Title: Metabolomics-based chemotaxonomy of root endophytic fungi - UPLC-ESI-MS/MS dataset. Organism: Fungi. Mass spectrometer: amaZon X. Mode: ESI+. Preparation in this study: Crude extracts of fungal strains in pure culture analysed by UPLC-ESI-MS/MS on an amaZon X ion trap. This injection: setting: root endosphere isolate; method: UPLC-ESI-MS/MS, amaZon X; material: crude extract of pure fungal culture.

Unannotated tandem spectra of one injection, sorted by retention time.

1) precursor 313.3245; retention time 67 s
strong (>30%): 121.147 124.944 153.022 179.069 255.911 257.221 267.133 276.742 285.024 294.129 295.069 295.991
medium (5-30%): 172.084 185.084 187.240 211.991 219.240 226.244 239.115 286.147 292.975 298.022

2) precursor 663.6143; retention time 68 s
strong (>30%): 551.249 607.330
medium (5-30%): 495.164 496.246 551.574 552.191 553.301 597.964 601.755 608.328
weak (<5%): 468.868 554.084 570.887 573.474 599.834 607.706 609.242 616.023 621.635 628.831 631.397 645.579

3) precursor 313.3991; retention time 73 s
strong (>30%): 111.094 239.117 295.129 296.157 297.127
medium (5-30%): 124.084 135.021 175.116 191.069 219.204 228.045 228.277 230.084 252.268 252.897 253.133 256.952 267.178 277.108 280.084 295.289 311.116

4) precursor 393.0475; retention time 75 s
strong (>30%): 149.001 268.170 269.131 375.218
medium (5-30%): 173.171 239.136 241.122 266.066 267.105 277.147 278.976 281.001 293.059 318.881 321.991 335.334 363.066 367.748 376.295 377.124 377.306 378.053

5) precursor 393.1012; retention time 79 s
strong (>30%): 148.966 268.147 377.286
medium (5-30%): 150.006 185.073 211.133 241.116 251.134 259.827 265.196 269.134 279.047 279.900 280.857 281.140 304.022 322.097 335.005 348.034 376.067 377.022 388.183

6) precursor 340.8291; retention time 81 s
strong (>30%): 117.998 137.029 159.015 189.149 200.991 214.147 217.029 217.866 219.095 229.266 247.214 249.041 265.192 269.138 282.201 283.262 284.241 285.093 294.901 322.108 323.087 324.275

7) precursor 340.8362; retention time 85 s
strong (>30%): 135.087 149.138 263.242 265.133 269.253 283.160 304.251 321.116 324.245
medium (5-30%): 109.135 151.062 241.209 256.084 257.199 279.135 282.022 294.835 297.255 309.991 310.964 321.935 323.227

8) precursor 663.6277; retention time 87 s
strong (>30%): 551.245 552.225 607.287 608.293
medium (5-30%): 337.210 451.928 495.210 496.278 497.176 583.189 600.137 607.568 609.367 611.148 628.006 640.783 641.928 644.292 645.991 646.899
weak (<5%): 553.174 592.901

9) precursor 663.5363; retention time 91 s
strong (>30%): 551.290 607.305
medium (5-30%): 495.144 495.348 496.219 552.338 553.324 598.972 608.209 608.427 635.679 643.574
weak (<5%): 339.275 512.178 533.178 588.210 598.685 617.308 641.456 643.978 645.848 658.023

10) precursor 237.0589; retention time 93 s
strong (>30%): 151.050 161.061 164.999 176.116 177.045 193.145 194.979 207.003
medium (5-30%): 104.991 122.053 123.053 131.061 153.085 173.026 187.116 195.233 198.772 203.013 204.959 217.177 218.940 219.991

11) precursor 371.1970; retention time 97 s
strong (>30%): 129.005 147.140 241.006 245.090 326.048 353.180 355.053
medium (5-30%): 111.103 146.929 214.997 272.963 295.085 311.091 311.758 328.341 333.209 333.934 350.272 351.351 352.840 353.873 354.351

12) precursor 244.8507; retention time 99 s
strong (>30%): 147.122 173.210 187.143 201.022 214.043 215.088 217.082 227.006
medium (5-30%): 121.080 122.991 124.991 167.020 175.084 184.834 197.115 199.011 209.022 225.958
weak (<5%): 227.194 229.237

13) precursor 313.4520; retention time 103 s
strong (>30%): 109.104 237.084 256.031 267.159 294.030 294.900 295.178 297.120
medium (5-30%): 110.147 209.061 211.115 227.180 231.121 249.209 251.991 253.209 282.803 285.027 286.115 288.772 294.139 296.209

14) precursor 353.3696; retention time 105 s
strong (>30%): 308.084 334.126 334.340 335.170 336.176
medium (5-30%): 157.960 214.866 218.960 228.084 243.163 267.836 284.997 288.960 312.012 321.022 321.897 329.241 332.114 333.679 335.957 336.964 341.417

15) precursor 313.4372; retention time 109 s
strong (>30%): 109.091 123.022 135.116 137.053 172.185 199.041 225.116 228.137 235.053 243.084 250.993 253.043 256.115 267.897 269.163 294.148 295.163 296.124
medium (5-30%): 145.025 270.991 281.990 296.349

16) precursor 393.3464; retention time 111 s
strong (>30%): 267.094 268.106 269.084 335.131 364.096 377.140
medium (5-30%): 172.990 201.022 226.928 235.928 251.160 261.303 268.218 279.034 280.149 323.396 345.747 375.330 376.218 377.362 379.241 389.835

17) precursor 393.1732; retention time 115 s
strong (>30%): 149.026 268.112 279.104
medium (5-30%): 153.144 166.968 221.022 224.992 229.053 253.116 260.284 266.238 269.178 281.246 308.091 309.095 311.187 319.366 323.169 327.744 330.116 375.287 376.257

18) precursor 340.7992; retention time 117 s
strong (>30%): 109.115 111.112 122.991 135.075 175.037 203.070 215.077 219.053 233.053 243.044 243.953 265.200 266.063 277.112 281.143 295.116 311.136 312.960 321.237 322.079 322.263 325.120

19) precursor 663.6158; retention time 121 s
strong (>30%): 495.157 551.229 607.304
medium (5-30%): 236.993 413.209 456.557 496.182 497.122 546.959 550.986 552.190 552.414 557.432 558.743 602.891 606.975 607.491 608.324 616.935 617.246 622.647 637.865

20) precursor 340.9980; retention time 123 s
strong (>30%): 119.084 121.150 123.105 135.086 155.115 163.101 173.053 185.069 191.143 200.935 203.160 204.183 205.053 215.178 236.096 265.243 278.991 297.169 304.037 321.399 322.221 323.096

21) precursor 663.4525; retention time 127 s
strong (>30%): 551.250 607.313
medium (5-30%): 471.712 495.344 496.085 496.399 545.084 552.208 553.194 554.772 572.718 578.961 595.240 606.523 608.336 616.116 626.951 644.031 644.398 645.827
weak (<5%): 600.821 625.707

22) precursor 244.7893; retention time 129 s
strong (>30%): 102.022 120.008 135.147 150.894 173.990 186.156 187.240 199.047 201.051 214.967 215.151 217.076 224.929 227.037 228.886 243.210
medium (5-30%): 130.990 143.989 171.178 175.147 209.120 225.180

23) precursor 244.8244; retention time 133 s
strong (>30%): 102.042 120.032 136.103 199.147 208.147 215.076
medium (5-30%): 131.048 144.021 144.959 157.083 169.177 172.964 173.036 181.085 183.082 188.022 209.095 210.150 225.053 226.082 227.032 243.046

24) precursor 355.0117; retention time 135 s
strong (>30%): 165.036 336.212 337.175
medium (5-30%): 112.897 131.014 183.022 192.007 209.053 213.116 215.052 242.116 262.999 281.153 295.073 311.034 317.959 335.107 338.114 338.298 339.167 340.209 352.741

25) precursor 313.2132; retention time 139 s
strong (>30%): 123.116 133.057 172.198 173.079 194.999 198.070 227.240 231.146 239.082 253.127 257.990 262.894 268.236 269.112 271.187 271.897 285.053 293.247 295.070 295.324
medium (5-30%): 255.105 267.282

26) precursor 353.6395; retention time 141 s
strong (>30%): 214.963 334.115 335.027 336.151
medium (5-30%): 165.063 166.866 191.059 235.147 239.960 247.084 262.115 266.016 269.116 284.938 300.023 307.059 318.959 331.337 332.053 335.138 336.695 337.237

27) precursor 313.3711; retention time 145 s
strong (>30%): 109.055 140.147 171.083 227.005 257.205 279.120 293.996 295.128
medium (5-30%): 133.025 157.147 176.991 180.147 221.178 227.153 253.865 255.084 255.959 266.084 267.107 301.866 302.678 310.955

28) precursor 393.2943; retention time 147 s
strong (>30%): 155.042 211.058 249.229 268.101 269.177 322.091 335.211 376.253
medium (5-30%): 195.035 199.239 224.022 227.084 235.116 251.127 253.165 267.095 275.053 329.079 334.022 348.105 364.654 378.960

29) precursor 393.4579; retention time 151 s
strong (>30%): 268.146 269.123 376.276 377.185
medium (5-30%): 146.147 148.956 173.041 211.066 249.196 251.073 265.150 267.211 281.204 293.103 309.109 319.272 330.928 335.305 358.928 375.042 376.428 391.870

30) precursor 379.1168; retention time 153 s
strong (>30%): 251.143 253.022 255.166 292.022 331.131 334.032 357.902 359.193
medium (5-30%): 115.115 155.066 157.053 193.084 194.993 211.180 219.272 235.084 252.071 289.022 291.057 300.149 308.232 359.785

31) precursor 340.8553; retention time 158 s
strong (>30%): 137.054 141.178 148.084 149.028 174.084 177.147 205.116 218.863 221.166 239.022 247.103 248.053 265.225 295.057 297.103 303.929 311.124 311.710 312.187 321.013 321.944 322.298

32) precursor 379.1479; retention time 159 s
strong (>30%): 156.941 183.136 196.836 202.116 215.084 251.087 252.109 253.101 277.084 293.138 295.117 333.073 334.108 343.966 360.043 360.741 361.147 362.045 363.239
medium (5-30%): 194.990 267.147 359.214

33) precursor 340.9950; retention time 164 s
strong (>30%): 137.115 151.973 161.087 189.242 241.181 243.144 247.170 249.158 257.178 260.142 265.214 269.164 278.166 283.209 297.119 299.047 311.281 321.867 322.311 322.904 323.741 326.028

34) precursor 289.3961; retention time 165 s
strong (>30%): 165.021 167.897 172.991 173.186 176.837 178.022 207.866 210.834 211.207 243.082 243.783 245.865 251.991 253.054 270.005 271.082 272.052
medium (5-30%): 111.146 248.209 257.897 261.146 273.209

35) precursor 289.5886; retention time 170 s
strong (>30%): 134.053 159.178 165.084 192.022 193.928 199.866 211.960 227.099 235.210 247.874 248.212 256.022 261.147 264.865 265.779 270.107 271.096 272.054
medium (5-30%): 156.021 198.928 207.055 253.053

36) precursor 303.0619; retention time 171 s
strong (>30%): 280.755 282.947 285.071 285.284
medium (5-30%): 181.897 184.990 203.116 218.928 231.084 232.866 233.151 240.998 241.153 268.961 271.991 273.071 275.241 281.303 283.107 284.023 286.147 301.369

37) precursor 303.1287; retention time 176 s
strong (>30%): 184.987 200.085 256.991 280.720 283.074 284.044 285.073 285.265 288.000
medium (5-30%): 134.989 151.021 236.928 237.155 265.085 268.110 271.053 274.991 278.991 286.267 286.897 288.866 298.992

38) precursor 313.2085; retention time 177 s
strong (>30%): 133.053 133.994 148.053 149.071 150.084 163.163 188.053 219.022 227.213 239.183 254.179 256.239 267.173 271.710 273.053 281.035 288.887 293.147 295.151 296.082 297.156 304.834

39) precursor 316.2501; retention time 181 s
strong (>30%): 102.111
medium (5-30%): 123.141 124.164 128.074 184.127 188.085 260.209 263.040 267.272 271.897 276.022 280.116 281.133 297.192 298.222 299.189
weak (<5%): 101.084 105.115 255.959 257.990 279.057 286.803

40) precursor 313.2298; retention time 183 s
strong (>30%): 109.116 123.147 145.050 177.069 190.937 199.116 205.027 232.055 253.174 253.900 255.029 267.061 267.235 270.152 277.089 280.940 283.928 294.288 295.061 297.121
medium (5-30%): 133.120 214.166

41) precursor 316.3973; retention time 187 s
strong (>30%): 102.112
medium (5-30%): 107.020 127.991 179.053 254.925 256.959 297.127 298.096 299.231
weak (<5%): 115.068 153.085 191.022 192.053 213.829 253.038 255.052 256.116 266.178 275.053 281.180 282.992 300.991

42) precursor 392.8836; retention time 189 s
strong (>30%): 149.037 268.104 269.172 279.061
medium (5-30%): 149.953 166.979 195.017 199.196 209.161 211.098 267.105 282.243 287.178 303.272 332.053 335.302 350.053 371.289 375.021 375.711 376.187 376.351

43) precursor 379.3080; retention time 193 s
strong (>30%): 185.080 197.061 215.079 255.972 257.894 267.988 278.005 295.268 302.928 323.054 334.117 343.963 356.711 361.092
medium (5-30%): 188.056 217.131 242.023 252.130 262.209 265.038 290.964 332.136

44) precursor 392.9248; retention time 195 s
strong (>30%): 148.983 215.013 268.156 269.131 278.892
medium (5-30%): 199.124 213.991 244.992 252.967 263.060 264.959 267.232 279.945 293.024 303.054 330.929 365.334 373.029 374.136 375.263 380.053 386.397

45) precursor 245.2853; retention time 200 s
strong (>30%): 199.036 227.067
medium (5-30%): 147.008 161.025 171.051 175.036 189.030 215.038 216.975 217.145
weak (<5%): 157.091 165.110 181.186 183.022 187.052 188.070 189.195 199.249 203.103 215.191 228.115 228.959

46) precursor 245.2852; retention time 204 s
strong (>30%): 199.088 227.043
medium (5-30%): 161.087 171.106 175.026 189.049 197.104 215.080 217.067
weak (<5%): 147.028 155.078 157.107 170.034 181.068 184.007 187.052 190.124 201.066 203.016 209.113 212.010 231.972

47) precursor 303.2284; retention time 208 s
strong (>30%): 272.075 285.062
medium (5-30%): 200.022 227.240 237.056 242.178 255.960 256.982 258.146 272.975 275.053 283.015 284.051 285.294
weak (<5%): 167.990 186.053 239.046 248.098 266.991 280.777 287.181 295.023

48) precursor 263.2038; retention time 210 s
strong (>30%): 199.066 245.062
medium (5-30%): 161.025 171.084 181.068 189.008 200.081 217.099 227.073 246.032
weak (<5%): 127.022 147.069 184.091 186.022 202.104 215.085 235.050 239.866 243.106 243.883 244.079

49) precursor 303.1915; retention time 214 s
strong (>30%): 272.032 283.067
medium (5-30%): 135.147 215.175 219.084 221.777 225.183 229.054 244.116 245.117 255.835 257.100 271.211 272.995 280.801 284.004 285.032 287.209
weak (<5%): 100.109 134.178 239.959 242.144

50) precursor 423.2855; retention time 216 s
strong (>30%): 289.035 379.143 400.041 404.172 405.066 407.365
medium (5-30%): 157.076 219.053 310.209 332.121 334.122 336.079 336.741 349.713 362.122 370.709 380.081 382.941 397.022 403.409 412.116 415.932

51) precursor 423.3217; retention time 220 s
strong (>30%): 273.029 322.147 379.096 403.081 404.206
medium (5-30%): 182.010 213.192 231.053 239.102 252.834 278.110 317.147 334.054 336.906 345.053 350.996 381.170 392.047 403.938 405.042 405.263 405.847

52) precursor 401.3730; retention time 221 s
strong (>30%): 133.047 145.084 177.077 251.048 295.106 313.136 357.103
medium (5-30%): 134.093 153.129 163.082 188.992 189.172 195.162 207.094 215.072 239.078 283.179 339.153 357.291 381.958 382.988 383.207

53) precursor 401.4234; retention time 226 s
strong (>30%): 133.101 145.066 251.087 313.146 357.132
medium (5-30%): 134.068 171.006 177.065 188.992 195.086 207.022 215.092 233.003 239.087 295.134 296.093 339.151 353.193 365.044 383.138 384.079 385.125

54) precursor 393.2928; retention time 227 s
strong (>30%): 268.117 300.075 375.092
medium (5-30%): 148.940 216.164 223.063 230.929 269.119 293.192 301.133 309.108 311.272 333.079 335.009 349.089 361.029 373.962 374.123 376.094 376.267 377.220 391.165

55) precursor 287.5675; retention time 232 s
strong (>30%): 259.019 268.268 270.928
medium (5-30%): 133.147 138.928 167.896 220.052 242.147 255.179 269.240
weak (<5%): 251.986

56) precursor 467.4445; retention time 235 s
strong (>30%): 335.089 405.223 423.175
medium (5-30%): 264.147 269.022 332.971 346.866 368.242 379.040 379.337 392.960 395.210 416.107 422.811 424.196 424.834 430.366 434.109 439.848 445.240 448.522 451.270

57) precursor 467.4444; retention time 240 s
strong (>30%): 423.201 448.286
medium (5-30%): 261.035 273.070 300.053 316.995 317.191 319.804 334.161 335.146 347.156 361.047 379.107 391.772 405.120 418.058 424.230 425.011 429.011 449.174 450.088 465.804

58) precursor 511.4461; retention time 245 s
strong (>30%): 467.103
medium (5-30%): 232.084 242.897 273.034 319.116 333.241 337.084 361.171 377.053 378.022 379.269 405.209 423.171 455.022 468.140 475.961 479.335 487.678 493.209 494.057
weak (<5%): 441.997 468.821

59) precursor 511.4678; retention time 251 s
strong (>30%): 273.146 449.164 467.140 468.229
medium (5-30%): 172.959 216.990 229.022 274.053 293.991 298.772 317.053 361.429 416.928 434.086 448.011 456.804 475.726 477.209 480.741 491.806 492.286 492.890

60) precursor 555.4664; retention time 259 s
strong (>30%): 406.150 467.234 511.168
medium (5-30%): 261.085 349.165 361.217 385.053 405.240 421.108 422.241 423.359 449.232 450.147 458.085 493.224 501.960 508.991 512.157 513.272 524.584 537.178 538.182

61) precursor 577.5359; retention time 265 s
strong (>30%): 177.033 206.981 215.087 239.061 251.120 259.108 282.966 283.234 339.216 383.132 427.438 445.272 446.326 489.265 533.187
medium (5-30%): 219.069 221.022 232.936 309.136 340.155 428.241 533.321

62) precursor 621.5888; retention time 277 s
strong (>30%): 177.154 189.187 195.155 221.074 239.162 283.049 295.031 339.104 383.175 445.312 533.214 534.032 577.242 597.429 598.491 603.131 604.167 605.167
medium (5-30%): 215.245 309.088 427.198 575.084

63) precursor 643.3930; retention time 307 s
strong (>30%): 599.264 623.872 625.214 626.183
medium (5-30%): 246.922 306.272 493.241 494.133 547.113 555.163 558.772 559.149 581.523 596.238 598.077 600.398 606.043 607.001 607.900 609.241 624.216 641.331
